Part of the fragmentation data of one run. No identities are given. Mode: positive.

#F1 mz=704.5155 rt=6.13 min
[704.5162 100],[700.9274 45],[697.2114 41],[687.5759 41],[626.3811 43],[597.3558 51],[585.2322 47],[471.1780 43],[466.1513 42],[448.8967 37],[367.1540 50],[365.1411 62],[325.1389 41],[317.2227 36],[312.1446 50],[309.2153 45],[222.1430 54],[215.0684 38],[177.1118 44],[141.1601 38],[136.0999 60],[110.1008 52]

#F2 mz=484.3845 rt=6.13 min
[484.3847 70],[482.2808 31],[467.3525 100],[466.2028 31],[464.2005 42],[443.1952 32],[419.1768 27],[355.1440 30],[351.2105 34],[330.2490 32],[330.1803 32],[327.1922 27],[325.1425 29],[298.1714 42],[282.9008 27],[254.1370 38],[229.2357 27],[188.0977 32],[184.9456 27],[177.1133 44],[133.0861 42],[89.0575 45]

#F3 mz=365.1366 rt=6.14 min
[365.1394 100],[363.2723 16],[363.1917 10],[363.1614 17],[339.2068 13],[327.2033 15],[323.2061 12],[313.2308 13],[307.9790 10],[305.1769 12],[289.0190 12],[288.1983 16],[280.8914 16],[261.2083 14],[259.1881 13],[256.8793 17],[250.1502 11],[198.9989 12],[177.1012 12],[105.0292 18],[85.0983 21],[82.0273 19]

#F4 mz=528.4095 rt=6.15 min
[528.4102 100],[438.2827 45],[408.9625 52],[355.1465 39],[311.0916 39],[283.1715 44],[273.2410 45],[273.1917 46],[266.0757 39],[259.1463 42],[244.1372 48],[233.0649 45],[229.2084 38],[212.0875 48],[186.0718 42],[177.1080 43],[172.1050 39],[156.1041 46],[142.9941 48],[140.0710 38],[133.0856 54],[89.0548 37]

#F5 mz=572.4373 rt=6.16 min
[572.4372 100],[569.3221 21],[555.4020 42],[508.2253 25],[494.1488 35],[408.2834 29],[401.9893 25],[378.6740 32],[371.2178 27],[358.1514 21],[356.1452 20],[325.1494 27],[304.8956 29],[280.1321 21],[269.8799 23],[267.1306 25],[251.2139 28],[248.8061 25],[240.0912 20],[223.8557 20],[195.1281 24],[123.1176 25]

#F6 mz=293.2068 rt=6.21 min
[291.1928 98],[277.1723 77],[251.1920 38],[233.1531 89],[205.1593 95],[186.9217 100],[175.1463 95],[146.1085 70],[123.9175 41],[115.1128 79]

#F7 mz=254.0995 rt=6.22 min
[254.1014 92],[239.1438 36],[231.9527 28],[231.9224 36],[231.9012 29],[231.0151 33],[226.0893 38],[219.2136 38],[213.0152 37],[209.1853 38],[195.9133 100],[187.1121 28],[173.0966 70],[172.0973 91],[170.0832 49],[161.1291 43],[116.0061 46],[87.0452 45]

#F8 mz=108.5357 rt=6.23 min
[100.7066 8],[100.2185 24],[98.5088 100],[97.5105 38],[93.0075 33],[90.9465 29]

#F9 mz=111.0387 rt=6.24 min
[111.0394 94],[99.0121 91],[97.0301 100],[88.0229 91]

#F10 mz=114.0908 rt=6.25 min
[114.0897 100],[97.0634 11],[95.0411 15],[83.0586 10]

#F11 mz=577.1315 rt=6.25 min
[577.1329 100],[564.1924 23],[553.9877 24],[549.0623 23],[537.9303 26],[530.3633 22],[516.9120 34],[498.3956 24],[481.3732 53],[395.9343 22],[367.2111 29],[341.0565 22],[301.1515 25],[299.9281 28],[286.2140 22],[282.1289 23],[251.1227 22],[233.1894 23],[194.0523 31],[192.1848 28],[191.1005 23],[177.1091 48]

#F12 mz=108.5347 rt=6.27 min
[99.5310 65],[98.5113 48],[97.5144 100],[90.5261 63]

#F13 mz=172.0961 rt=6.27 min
[155.1024 48],[155.0826 54],[148.9822 68],[147.9621 76],[137.9592 51],[132.9641 53],[131.9277 57],[130.9645 100],[125.9618 50],[89.9369 62],[88.0429 53],[86.0601 62]

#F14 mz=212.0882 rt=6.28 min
[212.0894 100],[195.1671 21],[195.1199 23],[195.0450 24],[194.9339 19],[173.0609 20],[172.9589 23],[171.1753 17],[133.0856 22],[130.0846 21],[126.0421 35],[111.0813 29],[99.0417 26],[97.9959 29]

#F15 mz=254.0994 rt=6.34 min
[254.0981 58],[251.8508 6],[239.1497 21],[237.9338 27],[235.1150 26],[223.0891 20],[219.1751 29],[200.1024 23],[196.9178 20],[195.9288 26],[194.0799 26],[181.8388 4],[179.1015 20],[173.9197 5],[172.0954 100],[164.1662 29],[163.0550 22],[96.0768 11],[85.1038 28]

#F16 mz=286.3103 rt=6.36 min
[286.3088 100],[271.2599 4],[269.2534 5],[268.2952 4],[267.1632 6],[253.2409 5],[253.2187 7],[251.2077 11],[243.1164 1],[228.1203 7],[227.1995 4],[205.1877 5],[189.0832 6],[186.0692 5],[165.1585 5],[139.1104 6],[109.0977 7],[97.0986 3],[83.0477 5]

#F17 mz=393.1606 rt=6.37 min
[393.1606 100],[379.3050 13],[378.2874 11],[377.3451 13],[377.1438 10],[376.1577 14],[375.2005 12],[375.1447 22],[361.1902 18],[323.1095 10],[321.1917 17],[314.2096 12],[304.1898 12],[303.1796 51],[286.1769 12],[285.1721 37],[268.1649 12],[267.1592 29],[234.1923 18],[225.1306 13],[193.1947 14],[167.0853 16]

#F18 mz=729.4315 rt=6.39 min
[712.3416 24],[711.3428 50],[696.3770 28],[695.3969 50],[536.3454 21],[500.2930 22],[411.1715 33],[397.1614 28],[393.1590 37],[381.1649 31],[360.1944 84],[359.1871 100],[322.1919 23],[308.8344 23],[307.9212 24],[284.1426 20],[215.1238 21],[211.2052 38],[194.2157 20],[166.9947 37],[150.9920 26],[148.9874 70]

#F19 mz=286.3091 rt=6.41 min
[286.3091 100],[269.2143 9],[267.2056 5],[253.2252 8],[240.8714 7],[207.2060 11],[206.1857 9],[203.0775 8],[189.0805 9],[183.1306 9],[183.0177 10],[177.1621 8],[177.0192 9],[163.1465 10],[161.1341 11],[131.1070 12],[123.1243 10],[109.1060 10],[93.9415 12],[83.0840 7],[81.0687 9],[80.9452 11]

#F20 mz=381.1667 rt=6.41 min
[381.1675 100],[367.2797 11],[359.2285 9],[322.3133 6],[299.2434 9],[270.3179 11],[268.1130 10],[233.0772 5],[232.1615 11],[176.9134 2],[174.9858 9],[150.1027 12],[144.0731 9],[126.1336 10],[89.0624 13]

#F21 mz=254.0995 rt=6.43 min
[254.1023 100],[237.1556 30],[219.1752 32],[215.1034 36],[215.0771 34],[214.0027 26],[213.1050 21],[212.1253 42],[207.2088 29],[197.1858 28],[195.0949 31],[191.0812 36],[189.8548 33],[186.1316 53],[172.1230 48],[172.1172 43],[172.0958 93],[158.8032 33],[95.0895 58]

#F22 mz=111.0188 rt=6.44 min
[109.0375 67],[106.0319 100],[101.1219 42],[97.0262 67],[97.0105 62],[93.0860 33],[88.0205 63],[79.0215 76]

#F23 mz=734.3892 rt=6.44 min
[673.2588 30],[573.1567 38],[565.2740 28],[563.2010 30],[461.2711 32],[457.1644 33],[421.2227 34],[415.0071 29],[399.2758 34],[399.1725 36],[382.1677 61],[381.1668 100],[378.1637 38],[347.1873 29],[333.9223 32],[269.1392 38],[248.9850 30],[234.1588 29],[229.9284 31],[153.9977 38],[148.9843 32],[118.0231 34]

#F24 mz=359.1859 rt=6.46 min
[359.1819 27],[357.2267 28],[343.1800 26],[338.8115 37],[332.0758 45],[320.7875 29],[301.1391 100],[289.2386 22],[283.2520 32],[279.2347 32],[279.1383 34],[248.1388 37],[242.0204 43],[199.1728 58],[180.1433 47],[175.1173 40],[163.0703 37],[150.9832 39],[148.9857 84],[142.9371 45],[123.1287 37],[106.0340 40]

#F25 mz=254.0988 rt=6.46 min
[254.0988 31],[239.1467 22],[237.9093 23],[236.9383 25],[227.1516 17],[219.2517 42],[218.1404 27],[213.0238 24],[211.9256 19],[209.0213 27],[195.1171 25],[195.0838 13],[195.0005 35],[194.0827 20],[188.9356 25],[186.1070 19],[177.0906 18],[174.0981 24],[172.0985 100],[133.1039 42],[95.0856 27],[87.0412 32]

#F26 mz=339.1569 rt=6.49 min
[339.1575 100],[337.2363 20],[324.3167 14],[321.2827 17],[321.2434 13],[321.0831 12],[311.1269 12],[287.0554 13],[284.7596 11],[284.3571 13],[279.0520 16],[277.1954 23],[275.1142 19],[257.1375 18],[240.1438 22],[239.9990 17],[227.1935 14],[220.0472 15],[213.2182 16],[156.9524 19],[142.9389 16],[81.0669 22]

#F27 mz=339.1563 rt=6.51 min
[339.1597 100],[337.2399 21],[331.2214 17],[324.3242 23],[322.9452 12],[320.0722 26],[301.1377 12],[298.2743 17],[292.1264 23],[271.0832 8],[259.2265 37],[257.1151 16],[230.9061 12],[189.0449 15],[180.1460 5],[154.8797 3],[142.9355 25]

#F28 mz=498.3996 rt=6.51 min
[498.3930 100],[484.9738 13],[482.3658 26],[481.3765 35],[480.9807 23],[468.1966 22],[350.0751 24],[333.1671 17],[328.2017 19],[327.2033 14],[302.1320 19],[286.8432 14],[285.2730 17],[282.1322 16],[269.1164 16],[227.1965 36],[221.1308 20],[220.1858 17],[177.1079 31],[133.0859 17],[117.0985 19],[89.0615 19]

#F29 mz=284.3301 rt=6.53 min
[284.3320 100],[270.8509 6],[267.1730 10],[254.0324 6],[234.8042 5],[232.0040 6],[209.1852 5],[191.0730 5],[186.9135 5],[181.1586 6],[175.0805 3],[167.1393 5],[155.0430 8],[135.1137 8],[113.1293 8],[102.0597 7]

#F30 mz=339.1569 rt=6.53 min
[339.1577 100],[337.1121 15],[324.3185 26],[309.1733 15],[303.2976 20],[301.1372 24],[295.2299 11],[295.1035 20],[291.1893 13],[290.1928 22],[283.0679 16],[255.2505 22],[225.0800 23],[183.9682 13],[178.9765 22],[160.9473 14],[157.9926 14],[145.0698 17]

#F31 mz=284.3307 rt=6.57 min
[284.3314 100],[282.8038 3],[268.2692 6],[267.1406 4],[266.2802 6],[266.2525 7],[265.2043 7],[261.7162 6],[235.0998 6],[227.1995 5],[207.1717 6],[198.0997 5],[181.1560 7],[167.1445 7],[159.1341 6],[157.1218 8],[144.1089 6],[135.0421 5],[115.1099 6],[111.1106 6],[89.0598 9],[85.1027 12]

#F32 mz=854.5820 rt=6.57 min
[854.5816 100],[591.1770 15],[573.3282 13],[535.3606 15],[462.2922 16],[391.3590 15],[361.0997 12],[341.1538 13],[309.1838 12],[291.2308 34],[247.2036 26],[221.1456 14],[209.1143 16],[177.1145 30],[177.0959 14],[177.0060 12],[175.0989 14],[163.1185 20],[133.0856 33],[131.0705 14],[118.0945 13],[89.0595 31]

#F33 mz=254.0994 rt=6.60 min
[254.0975 100],[252.1507 22],[239.1443 27],[237.2169 33],[219.2105 25],[193.9941 23],[173.0975 23],[172.0991 44],[112.0724 30]

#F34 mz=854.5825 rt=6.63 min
[854.5787 100],[851.4744 22],[818.0936 23],[816.8546 21],[736.0185 27],[720.2798 21],[632.4005 22],[607.9700 22],[531.9620 21],[512.1184 24],[479.9173 31],[437.2929 28],[277.0894 22],[265.1621 23],[254.1021 23],[245.1852 22],[179.1024 25],[165.0921 24],[164.1203 22],[133.0831 26],[117.0877 50],[107.9627 22]

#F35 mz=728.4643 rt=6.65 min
[728.4616 100],[725.3303 9],[711.4875 9],[678.4266 9],[668.0794 9],[664.4413 8],[642.3527 13],[641.3459 15],[491.2674 11],[479.2425 9],[461.1599 10],[436.2458 10],[427.7632 11],[381.1733 10],[361.2090 10],[291.2265 9],[231.1115 9],[221.1396 9],[183.1009 11],[151.1150 12],[151.0393 12],[109.1018 9]

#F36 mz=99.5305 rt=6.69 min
[99.5289 88],[90.5241 100],[88.1324 47],[88.0055 93],[80.3221 10],[79.0339 38]

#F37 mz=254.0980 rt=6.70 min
[254.1003 100],[245.1072 15],[239.1526 27],[239.1281 20],[237.2228 29],[224.1443 31],[219.2280 8],[215.2141 22],[213.0381 18],[209.1361 36],[193.1587 33],[192.9156 10],[185.1266 19],[183.0175 26],[179.1706 19],[172.0961 92],[139.0704 20],[133.0809 10],[126.9094 35],[115.0637 10],[87.0458 28],[85.0983 28]

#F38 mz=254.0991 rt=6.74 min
[254.0983 100],[239.0387 17],[237.2134 25],[235.2061 19],[231.9370 19],[222.1100 36],[209.1848 23],[186.1096 11],[174.1975 21],[172.0964 96],[155.9724 30],[155.0799 18],[117.0682 25],[101.0538 25]

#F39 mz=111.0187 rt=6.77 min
[100.0331 59],[100.0154 52],[97.0771 66],[97.0281 61],[96.0106 57],[88.0292 72],[88.0018 64],[79.0144 100]

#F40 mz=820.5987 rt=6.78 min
[820.6001 100],[816.9717 11],[737.7832 11],[646.2938 12],[565.2740 13],[533.1089 10],[522.0363 10],[493.3229 14],[413.1844 10],[322.2097 9],[309.1905 11],[261.2243 11],[257.2426 22],[213.1456 13],[211.1362 13],[177.1119 15],[177.0905 15],[169.1902 22],[134.9658 11],[133.0837 21],[113.1281 12],[89.0605 10]

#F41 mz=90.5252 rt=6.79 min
[88.0205 100],[86.5199 46],[79.0180 65]

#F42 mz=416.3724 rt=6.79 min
[416.3686 78],[414.3337 22],[414.2015 19],[398.2991 18],[396.4049 17],[333.1562 20],[330.7874 23],[327.0738 16],[314.0828 28],[311.3583 19],[311.2930 100],[293.1431 19],[278.9258 21],[272.1578 16],[271.1487 38],[266.1504 25],[245.1945 21],[169.1965 19],[165.0614 26],[132.1014 62],[131.9779 16],[116.0660 22]

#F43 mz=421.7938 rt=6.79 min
[420.2793 84],[419.2831 71],[414.2865 78],[395.8154 62],[385.3337 59],[376.1985 59],[363.3091 59],[349.2312 50],[342.2194 60],[318.1971 52],[309.1942 52],[303.1106 63],[294.2026 64],[285.2461 51],[271.0963 62],[245.1603 89],[232.1736 64],[188.0973 71],[177.1091 100],[166.0911 71],[85.1020 75],[83.0821 68]

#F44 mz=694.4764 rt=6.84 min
[694.4775 100],[692.8557 14],[692.4948 23],[691.5585 17],[691.4174 15],[681.7133 15],[675.3904 15],[655.3920 16],[513.1085 15],[509.3373 16],[440.0115 18],[427.2411 15],[416.9774 15],[395.1768 15],[327.2246 17],[305.0483 18],[261.2274 16],[220.1296 14],[165.0997 24],[149.0935 14],[117.0855 16],[86.0970 20]

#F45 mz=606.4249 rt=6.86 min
[606.4236 100],[604.5309 10],[604.4177 15],[591.2972 18],[587.4026 15],[587.2340 11],[552.1498 12],[460.2339 11],[380.7968 11],[377.6804 14],[372.0992 10],[342.7673 13],[334.2018 15],[324.3111 10],[301.1329 12],[278.8791 13],[265.1620 12],[210.1090 11],[209.0183 10],[201.1639 13],[157.0867 11],[119.9857 11]

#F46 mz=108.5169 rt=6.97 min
[98.0146 43],[97.0262 44],[90.9483 100],[89.0192 51]

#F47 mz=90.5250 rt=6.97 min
[88.0221 100]

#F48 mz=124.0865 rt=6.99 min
[124.0859 100],[102.9755 3]

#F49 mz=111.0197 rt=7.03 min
[109.0156 100],[99.9500 57],[97.0282 75],[97.0086 90],[91.0281 84],[90.0916 28],[88.0597 25],[88.0466 40],[88.0230 94]

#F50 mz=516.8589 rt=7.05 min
[515.2322 55],[508.3412 59],[505.8663 50],[462.0872 51],[438.3873 54],[429.2862 52],[423.0933 52],[413.2718 55],[402.8631 49],[372.1496 63],[355.2195 60],[324.2328 45],[263.1623 48],[258.1970 47],[205.0882 45],[144.0731 49],[142.1326 83],[133.0856 100],[132.1082 45],[113.1293 54],[108.0909 55],[89.0718 60]

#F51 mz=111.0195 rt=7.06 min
[106.0135 55],[100.0106 57],[99.0121 100]

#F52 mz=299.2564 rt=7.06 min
[287.7024 62],[284.2633 97],[283.2620 34],[281.2481 84],[280.8981 90],[275.0878 77],[270.7168 100],[264.9324 48],[258.2991 69],[257.9510 92],[245.2257 72],[242.1844 75],[241.0905 79],[239.2359 85],[181.1586 66],[140.1416 71],[129.0867 30],[117.0877 79],[111.1138 97],[109.1039 92],[95.0818 57]

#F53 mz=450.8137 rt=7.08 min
[420.2923 53],[393.2091 53],[351.7056 54],[345.1195 73],[331.1705 53],[329.1837 65],[317.2507 56],[301.2202 59],[279.1945 54],[254.1463 58],[243.1441 65],[232.1340 56],[221.1409 58],[210.1199 62],[188.1050 64],[182.0130 56],[177.1146 57],[166.0897 64],[133.0828 95],[113.1313 61],[99.1148 72],[89.0573 100]

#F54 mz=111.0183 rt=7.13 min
[94.9829 37],[88.0036 100]

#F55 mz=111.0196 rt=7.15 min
[109.5134 37],[100.5087 100],[99.5132 90],[97.0242 50],[90.5242 42],[88.5248 49],[82.2850 52]

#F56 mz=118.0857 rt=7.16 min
[118.0831 100],[114.9678 16],[100.0235 24]

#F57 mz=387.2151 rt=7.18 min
[385.2130 8],[365.1380 8],[360.8618 10],[359.1607 8],[331.1673 9],[329.2455 12],[317.1945 10],[303.1870 13],[273.0573 9],[257.0802 8],[241.0874 11],[235.0419 10],[189.0286 11],[176.0789 13],[166.9995 24],[150.9847 10],[149.0159 15],[148.9861 100],[148.8097 11],[124.9620 11],[107.0682 8],[90.0501 9]

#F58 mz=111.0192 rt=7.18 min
[111.1149 50],[111.0906 67],[111.0645 49],[110.0758 100]

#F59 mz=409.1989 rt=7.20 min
[409.1978 100],[392.3940 5],[391.3590 8],[373.2701 8],[351.2627 9],[347.1689 7],[336.1092 5],[328.1426 4],[301.2137 4],[301.0791 2],[298.1645 6],[285.1287 6],[280.8382 10],[243.1041 5],[213.0180 9],[198.0186 7],[183.0957 9],[177.1118 8],[152.9609 12],[129.1273 6]

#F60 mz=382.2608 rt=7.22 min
[380.3317 36],[380.2154 38],[360.1823 43],[345.2863 37],[313.2906 40],[296.1049 43],[275.2610 40],[258.2735 34],[257.2433 88],[252.0496 54],[251.0439 42],[240.2354 35],[239.2354 100],[233.1560 40],[227.1815 41],[222.2348 40],[201.0034 45],[200.1250 58],[158.9385 47],[144.0302 44],[107.0682 72],[95.0876 61]

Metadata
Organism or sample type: Homo sapiens
MS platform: maXis
Method: C18 positive ESI, maXis Q-TOF
Clinical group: healthy
Material: skin swab, Foot
Treatment: personal products before study
Time: week 0
Title: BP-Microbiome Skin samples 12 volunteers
